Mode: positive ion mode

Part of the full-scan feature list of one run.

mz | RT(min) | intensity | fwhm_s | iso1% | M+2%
662.655 | 15.98 | 8.3e1 | 15 | 57 | -
144.984 | 15.98 | 7.6e1 | 10 | - | -
595.601 | 15.98 | 6.4e1 | 7 | - | -
597.611 | 15.98 | 5.2e1 | 6 | - | -
586.536 | 15.98 | 4.9e1 | 4 | - | -
523.498 | 15.98 | 4.4e1 | 36 | - | -
706.702 | 15.98 | 3.9e1 | 10 | - | -
561.510 | 15.98 | 3.8e1 | 5 | - | -
362.919 | 15.98 | 1.9e1 | 5 | - | -
472.479 | 15.98 | 1.7e1 | 5 | - | -
660.628 | 15.99 | 7.5e1 | 8 | - | -
621.617 | 15.99 | 6.4e1 | 5 | - | -
680.676 | 15.99 | 5.1e1 | 6 | - | -
407.336 | 15.99 | 3.8e1 | 4 | - | -
265.959 | 15.99 | 2.9e1 | 7 | - | -
495.473 | 15.99 | 2.4e1 | 11 | - | -
652.657 | 16.00 | 7.0e1 | 11 | - | -
688.671 | 16.00 | 5.2e1 | 6 | - | -
631.591 | 16.00 | 4.7e1 | 8 | - | -
533.477 | 16.00 | 3.1e1 | 14 | - | -
492.450 | 16.00 | 2.5e1 | 4 | - | -
710.677 | 16.00 | 2.4e1 | 6 | - | -
100.010 | 16.00 | 1.8e1 | 7 | - | -
676.661 | 16.01 | 6.9e1 | 15 | - | -
397.294 | 16.01 | 4.7e1 | 4 | - | -
675.647 | 16.01 | 3.8e1 | 5 | - | -
486.501 | 16.01 | 2.1e1 | 7 | - | -
551.532 | 16.02 | 6.1e1 | 27 | - | -
143.959 | 16.02 | 6.1e1 | 20 | - | -
228.193 | 16.02 | 5.7e1 | 5 | - | -
635.615 | 16.02 | 5.4e1 | 4 | - | -
575.525 | 16.02 | 4.9e1 | 15 | - | -
702.676 | 16.02 | 3.8e1 | 5 | - | -
679.676 | 16.02 | 3.3e1 | 4 | - | -
720.711 | 16.02 | 3.3e1 | 6 | - | -
284.189 | 16.02 | 3.1e1 | 5 | - | -
251.184 | 16.02 | 2.8e1 | 5 | - | -
571.480 | 16.02 | 2.5e1 | 3 | - | -
470.470 | 16.02 | 2.3e1 | 2 | - | -
478.422 | 16.02 | 2.2e1 | 5 | - | -
603.556 | 16.02 | 6.0e1 | 5 | - | -
146.978 | 16.02 | 3.3e1 | 4 | - | -
698.645 | 16.02 | 3.1e1 | 5 | - | -
587.530 | 16.02 | 3.0e1 | 5 | - | -
599.516 | 16.02 | 2.9e1 | 10 | - | -
642.594 | 16.03 | 7.4e1 | 22 | - | -
692.691 | 16.03 | 6.0e1 | 11 | 45 | -
589.542 | 16.03 | 4.9e1 | 7 | - | -
670.625 | 16.03 | 4.6e1 | 6 | - | -
518.459 | 16.03 | 4.2e1 | 7 | - | -
333.296 | 16.03 | 3.1e1 | 3 | - | -
671.617 | 16.03 | 2.7e1 | 4 | - | -
492.440 | 16.03 | 2.4e1 | 5 | - | -
650.649 | 16.04 | 7.8e1 | 3 | - | -
367.282 | 16.04 | 6.2e1 | 3 | - | -
275.270 | 16.04 | 5.9e1 | 3 | - | -
676.676 | 16.04 | 5.6e1 | 5 | - | -
665.680 | 16.04 | 4.2e1 | 4 | - | -
561.520 | 16.04 | 3.9e1 | 8 | - | -
625.634 | 16.04 | 3.1e1 | 4 | - | -
703.692 | 16.04 | 2.5e1 | 11 | - | -
508.484 | 16.05 | 6.9e1 | 25 | - | -
633.603 | 16.05 | 5.8e1 | 8 | - | -
640.597 | 16.05 | 5.2e1 | 6 | - | -
200.164 | 16.05 | 5.0e1 | 4 | - | -
506.458 | 16.05 | 5.0e1 | 4 | - | -
712.673 | 16.05 | 3.0e1 | 6 | - | -
728.692 | 16.05 | 2.8e1 | 13 | - | -
570.472 | 16.05 | 2.3e1 | 3 | - | -
591.558 | 16.06 | 6.6e1 | 10 | - | -
145.956 | 16.06 | 3.3e1 | 4 | - | -
441.312 | 16.06 | 2.7e1 | 4 | - | -
653.680 | 16.06 | 2.5e1 | 4 | - | -
478.437 | 16.06 | 1.8e1 | 5 | - | -
579.560 | 16.07 | 7.3e1 | 10 | - | -
567.559 | 16.07 | 7.1e1 | 55 | - | -
661.638 | 16.07 | 4.3e1 | 10 | - | -
140.998 | 16.07 | 3.9e1 | 4 | - | -
705.703 | 16.07 | 3.8e1 | 4 | - | -
182.959 | 16.07 | 3.1e1 | 6 | - | -
456.457 | 16.07 | 1.8e1 | 7 | - | -
635.620 | 16.08 | 7.2e1 | 7 | - | -
569.573 | 16.08 | 5.8e1 | 25 | - | -
678.684 | 16.08 | 5.7e1 | 5 | - | -
532.486 | 16.08 | 5.1e1 | 9 | - | -
539.532 | 16.08 | 5.1e1 | 8 | - | -
698.663 | 16.08 | 3.8e1 | 4 | - | -
629.576 | 16.08 | 3.8e1 | 8 | - | -
527.524 | 16.08 | 3.5e1 | 10 | - | -
486.499 | 16.08 | 2.1e1 | 3 | - | -
499.496 | 16.08 | 2.0e1 | 2 | - | -
624.629 | 16.08 | 7.6e1 | 5 | - | -
577.541 | 16.08 | 5.9e1 | 39 | - | -
664.658 | 16.09 | 7.0e1 | 8 | - | -
672.638 | 16.09 | 6.3e1 | 23 | - | -
593.569 | 16.09 | 6.2e1 | 3 | - | -
556.565 | 16.09 | 5.5e1 | 7 | - | -
677.666 | 16.09 | 3.6e1 | 12 | - | -
530.457 | 16.09 | 3.6e1 | 4 | - | -
497.494 | 16.09 | 2.4e1 | 5 | - | -
744.742 | 16.09 | 2.4e1 | 5 | - | -
341.262 | 16.09 | 2.1e1 | 10 | - | -
630.594 | 16.10 | 7.6e1 | 6 | 57 | -
644.604 | 16.10 | 7.4e1 | 17 | - | -
560.517 | 16.10 | 7.4e1 | 8 | - | -
658.623 | 16.10 | 6.3e1 | 10 | - | -
496.484 | 16.10 | 6.0e1 | 10 | - | -
617.579 | 16.10 | 5.5e1 | 17 | - | -
611.619 | 16.10 | 4.7e1 | 6 | - | -
146.982 | 16.10 | 4.2e1 | 8 | - | -
511.491 | 16.10 | 3.4e1 | 4 | - | -
740.712 | 16.10 | 2.5e1 | 5 | - | -
103.957 | 16.10 | 2.3e1 | 26 | - | -
443.326 | 16.10 | 2.2e1 | 8 | - | -
136.024 | 16.10 | 2.2e1 | 7 | - | -
499.508 | 16.10 | 1.9e1 | 5 | - | -
586.534 | 16.11 | 5.8e1 | 4 | - | -
647.631 | 16.11 | 4.9e1 | 5 | - | -
541.550 | 16.11 | 4.3e1 | 6 | - | -
545.483 | 16.11 | 2.7e1 | 5 | - | -
748.727 | 16.11 | 2.0e1 | 9 | - | -
660.636 | 16.12 | 7.5e1 | 19 | - | -
626.554 | 16.12 | 4.0e1 | 4 | - | -
141.980 | 16.12 | 3.5e1 | 3 | - | -
470.472 | 16.12 | 2.7e1 | 7 | - | -
492.445 | 16.12 | 2.7e1 | 5 | - | -
708.709 | 16.12 | 2.7e1 | 6 | - | -
129.986 | 16.12 | 2.6e1 | 6 | - | -
717.708 | 16.12 | 2.3e1 | 4 | - | -
522.492 | 16.13 | 7.6e1 | 4 | - | -
675.660 | 16.13 | 4.5e1 | 7 | - | -
661.629 | 16.13 | 4.4e1 | 4 | - | -
182.967 | 16.13 | 3.5e1 | 5 | - | -
685.633 | 16.13 | 2.7e1 | 3 | - | -
682.605 | 16.13 | 2.3e1 | 3 | - | -
490.437 | 16.13 | 2.3e1 | 5 | - | -
406.325 | 16.13 | 8.2e1 | 8 | - | -
569.582 | 16.13 | 4.9e1 | 5 | - | -
639.653 | 16.13 | 4.3e1 | 11 | - | -
645.600 | 16.13 | 4.2e1 | 10 | - | -
525.519 | 16.13 | 4.2e1 | 11 | - | -
518.465 | 16.13 | 3.2e1 | 4 | - | -
703.676 | 16.13 | 2.5e1 | 7 | - | -
726.672 | 16.13 | 2.4e1 | 3 | - | -
533.476 | 16.13 | 2.1e1 | 2 | - | -
676.663 | 16.14 | 7.4e1 | 9 | - | -
563.532 | 16.14 | 5.7e1 | 12 | - | -
673.636 | 16.14 | 3.3e1 | 7 | - | -
497.483 | 16.14 | 2.8e1 | 5 | - | -
102.087 | 16.14 | 2.5e1 | 5 | - | -
559.502 | 16.14 | 2.3e1 | 4 | - | -
512.518 | 16.15 | 6.8e1 | 14 | - | -
678.684 | 16.15 | 6.1e1 | 6 | - | -
586.523 | 16.15 | 5.7e1 | 4 | - | -
656.602 | 16.15 | 5.2e1 | 10 | 67 | -
597.602 | 16.15 | 4.9e1 | 10 | - | -
615.557 | 16.15 | 4.2e1 | 5 | - | -
629.589 | 16.15 | 3.8e1 | 4 | - | -
584.615 | 16.15 | 2.9e1 | 4 | - | -
613.540 | 16.15 | 2.8e1 | 5 | - | -
570.487 | 16.15 | 2.3e1 | 6 | - | -
593.579 | 16.16 | 7.3e1 | 23 | - | -
647.621 | 16.16 | 4.9e1 | 5 | - | -
549.514 | 16.16 | 4.8e1 | 11 | - | -
145.962 | 16.16 | 2.1e1 | 3 | - | -
112.515 | 16.16 | 1.9e1 | 3 | - | -
588.543 | 16.17 | 8.2e1 | 54 | - | -
690.682 | 16.17 | 6.0e1 | 18 | - | -
498.497 | 16.17 | 5.8e1 | 5 | - | -
603.556 | 16.17 | 5.8e1 | 6 | - | -
688.663 | 16.17 | 5.2e1 | 6 | - | -
631.593 | 16.17 | 4.8e1 | 6 | - | -
572.509 | 16.17 | 4.4e1 | 5 | - | -
671.627 | 16.17 | 3.7e1 | 8 | - | -
504.448 | 16.17 | 2.1e1 | 5 | - | -
464.417 | 16.17 | 1.8e1 | 6 | - | -
610.618 | 16.18 | 8.7e1 | 13 | - | -
540.547 | 16.18 | 7.7e1 | 11 | - | -
510.495 | 16.18 | 7.2e1 | 10 | - | -
607.592 | 16.18 | 7.2e1 | 17 | - | -
250.176 | 16.18 | 6.5e1 | 4 | - | -
631.581 | 16.18 | 5.4e1 | 8 | - | -
542.562 | 16.18 | 4.5e1 | 32 | - | -
511.502 | 16.18 | 4.1e1 | 8 | - | -
698.658 | 16.18 | 3.2e1 | 6 | - | -
720.737 | 16.18 | 2.9e1 | 10 | - | -
722.766 | 16.18 | 1.7e1 | 4 | - | -
546.496 | 16.19 | 7.0e1 | 21 | - | -
268.229 | 16.19 | 5.1e1 | 4 | - | -
506.465 | 16.19 | 4.2e1 | 11 | - | -
570.586 | 16.19 | 4.1e1 | 4 | - | -
482.468 | 16.19 | 4.0e1 | 9 | - | -
706.702 | 16.19 | 3.9e1 | 2 | - | -
673.651 | 16.19 | 3.5e1 | 4 | - | -
653.666 | 16.19 | 3.5e1 | 5 | - | -
573.509 | 16.19 | 3.2e1 | 11 | - | -
614.560 | 16.19 | 7.0e1 | 18 | - | -
534.505 | 16.19 | 6.7e1 | 9 | - | -
676.670 | 16.19 | 6.5e1 | 4 | - | -
413.269 | 16.19 | 4.1e1 | 6 | - | -
659.613 | 16.19 | 4.1e1 | 7 | - | -
670.613 | 16.19 | 4.0e1 | 3 | - | -
291.215 | 16.19 | 3.2e1 | 3 | - | -
612.642 | 16.19 | 3.2e1 | 6 | - | -
553.548 | 16.20 | 6.0e1 | 15 | - | -
546.504 | 16.20 | 5.0e1 | 5 | - | -
358.305 | 16.20 | 4.8e1 | 6 | - | -
700.667 | 16.20 | 4.1e1 | 6 | - | -
558.497 | 16.20 | 4.1e1 | 11 | - | -
602.562 | 16.21 | 7.7e1 | 4 | - | -
583.596 | 16.21 | 6.3e1 | 3 | - | -
586.532 | 16.21 | 4.8e1 | 16 | - | -
525.513 | 16.21 | 4.6e1 | 3 | - | -
716.688 | 16.21 | 4.0e1 | 7 | - | -
733.730 | 16.21 | 1.7e1 | 4 | - | -
624.632 | 16.22 | 7.7e1 | 5 | - | -
526.523 | 16.22 | 6.5e1 | 7 | - | -
605.581 | 16.22 | 6.3e1 | 14 | - | -
551.524 | 16.22 | 6.0e1 | 5 | - | -
514.532 | 16.22 | 3.3e1 | 16 | - | -
559.483 | 16.22 | 3.1e1 | 4 | - | -
544.477 | 16.22 | 3.0e1 | 9 | - | -
726.685 | 16.22 | 2.4e1 | 9 | - | -
502.434 | 16.22 | 2.0e1 | 5 | - | -
102.090 | 16.22 | 2.0e1 | 3 | - | -
136.023 | 16.22 | 1.7e1 | 6 | - | -
610.608 | 16.23 | 8.6e1 | 5 | - | -
591.551 | 16.23 | 5.9e1 | 4 | - | -
556.573 | 16.23 | 4.8e1 | 13 | - | -
584.494 | 16.23 | 3.3e1 | 4 | - | -
468.450 | 16.23 | 2.5e1 | 8 | - | -
685.642 | 16.23 | 2.4e1 | 3 | - | -
624.638 | 16.24 | 7.9e1 | 9 | - | -
593.572 | 16.24 | 7.9e1 | 9 | - | -
702.682 | 16.24 | 5.3e1 | 21 | - | -
537.514 | 16.24 | 4.4e1 | 4 | - | -
673.636 | 16.24 | 3.9e1 | 8 | - | -
535.494 | 16.24 | 3.8e1 | 8 | - | -
682.627 | 16.24 | 3.8e1 | 9 | - | -
643.588 | 16.24 | 3.4e1 | 7 | - | -
492.448 | 16.24 | 3.0e1 | 2 | - | -
111.521 | 16.24 | 2.9e1 | 18 | - | -
223.991 | 16.24 | 2.1e1 | 5 | - | -
731.723 | 16.24 | 1.8e1 | 3 | - | -
581.571 | 16.24 | 6.7e1 | 7 | - | -
527.529 | 16.24 | 3.5e1 | 4 | - | -
547.496 | 16.24 | 3.3e1 | 10 | - | -
603.562 | 16.25 | 5.8e1 | 8 | - | -
547.505 | 16.25 | 3.2e1 | 11 | - | -
640.697 | 16.25 | 2.1e1 | 4 | - | -
502.424 | 16.25 | 1.6e1 | 5 | - | -
644.599 | 16.26 | 7.3e1 | 7 | - | -
619.592 | 16.26 | 6.6e1 | 16 | - | -
684.636 | 16.26 | 3.5e1 | 4 | - | -
545.474 | 16.26 | 2.9e1 | 5 | - | -
443.323 | 16.26 | 2.6e1 | 6 | - | -
497.497 | 16.26 | 1.9e1 | 4 | - | -
186.144 | 16.26 | 1.8e1 | 14 | - | -
702.851 | 16.26 | 1.7e1 | 2 | - | -
633.147 | 16.27 | 7.6e1 | 3 | - | -
664.664 | 16.27 | 7.1e1 | 5 | - | -
690.674 | 16.27 | 6.0e1 | 6 | - | -
512.510 | 16.27 | 5.9e1 | 6 | - | -
583.581 | 16.27 | 5.1e1 | 3 | - | -
712.668 | 16.27 | 2.9e1 | 8 | - | -
149.935 | 16.27 | 1.9e1 | 6 | - | -
650.652 | 16.28 | 8.8e1 | 11 | - | -
692.699 | 16.28 | 6.5e1 | 10 | - | -
633.602 | 16.28 | 6.3e1 | 9 | - | -
609.614 | 16.28 | 6.1e1 | 6 | - | -
146.983 | 16.28 | 4.4e1 | 10 | - | -
575.526 | 16.28 | 3.8e1 | 4 | - | -
500.508 | 16.28 | 2.9e1 | 5 | - | -
521.474 | 16.28 | 2.9e1 | 4 | - | -
483.465 | 16.28 | 1.7e1 | 3 | - | -
526.526 | 16.29 | 7.3e1 | 19 | - | -
631.586 | 16.29 | 6.3e1 | 8 | - | -
265.964 | 16.29 | 4.9e1 | 11 | - | -
615.549 | 16.29 | 4.5e1 | 6 | - | -
528.545 | 16.29 | 3.8e1 | 13 | - | -
103.958 | 16.29 | 2.8e1 | 10 | - | -
140.995 | 16.29 | 2.6e1 | 17 | - | -
731.694 | 16.29 | 2.2e1 | 4 | - | -
385.289 | 16.29 | 1.9e1 | 4 | - | -
146.979 | 16.29 | 4.6e1 | 6 | - | -
555.575 | 16.29 | 4.4e1 | 4 | - | -
728.704 | 16.29 | 3.4e1 | 5 | - | -
399.315 | 16.29 | 3.4e1 | 2 | - | -
698.660 | 16.29 | 3.2e1 | 3 | - | -
557.474 | 16.29 | 2.3e1 | 7 | - | -
147.937 | 16.29 | 2.2e1 | 4 | - | -
644.609 | 16.30 | 7.8e1 | 12 | - | -
607.591 | 16.30 | 7.2e1 | 9 | - | -
647.622 | 16.30 | 6.1e1 | 14 | - | -
595.592 | 16.30 | 5.9e1 | 3 | - | -
642.591 | 16.30 | 5.3e1 | 14 | - | -
680.703 | 16.30 | 4.4e1 | 8 | - | -
541.556 | 16.30 | 3.7e1 | 6 | - | -
362.924 | 16.30 | 3.5e1 | 9 | - | -
613.543 | 16.30 | 3.3e1 | 6 | - | -
689.679 | 16.30 | 2.9e1 | 6 | - | -
566.893 | 16.30 | 2.6e1 | 9 | - | -
487.365 | 16.30 | 2.6e1 | 6 | - | -
397.300 | 16.30 | 1.7e1 | 5 | - | -
560.512 | 16.31 | 7.1e1 | 15 | 54 | -
522.502 | 16.31 | 6.8e1 | 6 | - | -
512.519 | 16.31 | 5.4e1 | 3 | 52 | -
539.528 | 16.31 | 5.2e1 | 7 | - | -
637.629 | 16.31 | 4.9e1 | 8 | - | -
587.509 | 16.31 | 3.6e1 | 4 | - | -
504.441 | 16.31 | 2.4e1 | 3 | - | -
699.638 | 16.31 | 1.8e1 | 3 | - | -
616.575 | 16.32 | 8.2e1 | 4 | - | -
605.574 | 16.32 | 7.0e1 | 33 | - | -
645.604 | 16.32 | 4.8e1 | 12 | - | -
584.593 | 16.32 | 4.3e1 | 3 | - | -
140.995 | 16.32 | 2.6e1 | 17 | - | -
250.179 | 16.32 | 2.3e1 | 10 | - | -
480.460 | 16.32 | 2.3e1 | 4 | - | -
469.922 | 16.32 | 2.3e1 | 14 | - | -
490.434 | 16.32 | 2.1e1 | 5 | - | -
575.415 | 16.32 | 1.8e1 | 4 | - | -
265.957 | 16.33 | 6.1e1 | 7 | - | -
659.614 | 16.33 | 4.9e1 | 4 | - | -
532.484 | 16.33 | 4.2e1 | 7 | - | -
706.705 | 16.33 | 4.1e1 | 5 | - | -
478.436 | 16.33 | 1.8e1 | 12 | - | -
574.523 | 16.34 | 8.1e1 | 4 | - | -
649.641 | 16.34 | 5.4e1 | 7 | - | -
623.631 | 16.34 | 4.8e1 | 7 | - | -
525.511 | 16.34 | 4.6e1 | 7 | - | -
670.622 | 16.34 | 4.5e1 | 14 | - | -
537.509 | 16.34 | 4.4e1 | 4 | - | -
603.552 | 16.35 | 5.1e1 | 4 | - | -
663.657 | 16.35 | 5.0e1 | 14 | - | -
484.496 | 16.35 | 3.7e1 | 3 | - | -
443.334 | 16.35 | 3.3e1 | 4 | - | -
587.530 | 16.35 | 3.1e1 | 3 | - | -
693.684 | 16.35 | 2.7e1 | 4 | - | -
486.494 | 16.35 | 2.4e1 | 6 | - | -
597.487 | 16.35 | 2.0e1 | 4 | - | -
472.355 | 16.35 | 1.7e1 | 3 | - | -
365.110 | 16.35 | 1.7e1 | 4 | - | -
534.502 | 16.35 | 7.1e1 | 4 | - | -
413.267 | 16.35 | 4.7e1 | 4 | - | -
716.707 | 16.35 | 3.4e1 | 5 | - | -
474.303 | 16.35 | 3.3e1 | 5 | - | -
471.826 | 16.35 | 2.3e1 | 3 | - | -
658.617 | 16.36 | 7.0e1 | 17 | - | -
600.544 | 16.36 | 5.5e1 | 12 | - | -
496.476 | 16.36 | 4.9e1 | 7 | - | -
714.689 | 16.36 | 3.5e1 | 2 | - | -
499.495 | 16.36 | 2.3e1 | 5 | - | -
540.546 | 16.37 | 8.1e1 | 5 | - | -
662.655 | 16.37 | 8.0e1 | 16 | - | -
548.506 | 16.37 | 7.7e1 | 5 | 57 | -
565.540 | 16.37 | 6.7e1 | 6 | - | -
672.634 | 16.37 | 6.0e1 | 28 | - | -
614.552 | 16.37 | 5.6e1 | 9 | - | -
441.342 | 16.37 | 5.2e1 | 9 | - | -
611.620 | 16.37 | 4.8e1 | 7 | - | -
675.643 | 16.37 | 4.0e1 | 9 | - | -
482.461 | 16.37 | 3.6e1 | 8 | - | -
492.459 | 16.37 | 2.4e1 | 6 | - | -
500.511 | 16.37 | 2.2e1 | 5 | - | -
609.599 | 16.38 | 7.0e1 | 18 | - | -
656.614 | 16.38 | 4.9e1 | 9 | - | -
572.514 | 16.38 | 4.7e1 | 8 | - | -
545.471 | 16.38 | 2.3e1 | 4 | - | -
469.914 | 16.38 | 1.9e1 | 3 | - | -
136.018 | 16.38 | 1.8e1 | 5 | - | -
170.093 | 16.38 | 1.7e1 | 4 | - | -
579.566 | 16.39 | 7.3e1 | 5 | - | -
628.577 | 16.39 | 5.8e1 | 6 | - | -
688.659 | 16.39 | 5.6e1 | 3 | - | -
563.533 | 16.39 | 4.9e1 | 9 | - | -
657.603 | 16.39 | 3.5e1 | 5 | - | -
671.614 | 16.39 | 3.2e1 | 11 | - | -
881.617 | 16.39 | 3.1e1 | 4 | - | -
355.276 | 16.39 | 2.7e1 | 4 | - | -
616.576 | 16.40 | 8.0e1 | 3 | - | -
660.634 | 16.40 | 7.2e1 | 6 | - | -
591.557 | 16.40 | 6.5e1 | 5 | - | -
597.610 | 16.40 | 5.3e1 | 7 | - | -
615.556 | 16.40 | 4.7e1 | 3 | - | -
413.279 | 16.40 | 3.8e1 | 5 | - | -
708.715 | 16.40 | 3.7e1 | 3 | - | -
143.961 | 16.40 | 3.2e1 | 5 | - | -
641.568 | 16.40 | 2.9e1 | 4 | - | -
713.659 | 16.40 | 1.8e1 | 5 | - | -
763.494 | 16.40 | 1.6e1 | 9 | - | -
406.327 | 16.40 | 7.4e1 | 19 | - | -
664.668 | 16.40 | 6.8e1 | 12 | - | -
611.606 | 16.40 | 4.5e1 | 3 | - | -
338.338 | 16.40 | 4.0e1 | 3 | - | -
585.496 | 16.40 | 3.3e1 | 4 | - | -
728.695 | 16.40 | 3.0e1 | 8 | - | -
742.701 | 16.40 | 2.0e1 | 10 | - | -
524.517 | 16.41 | 8.0e1 | 16 | - | -
630.585 | 16.41 | 7.5e1 | 9 | - | -
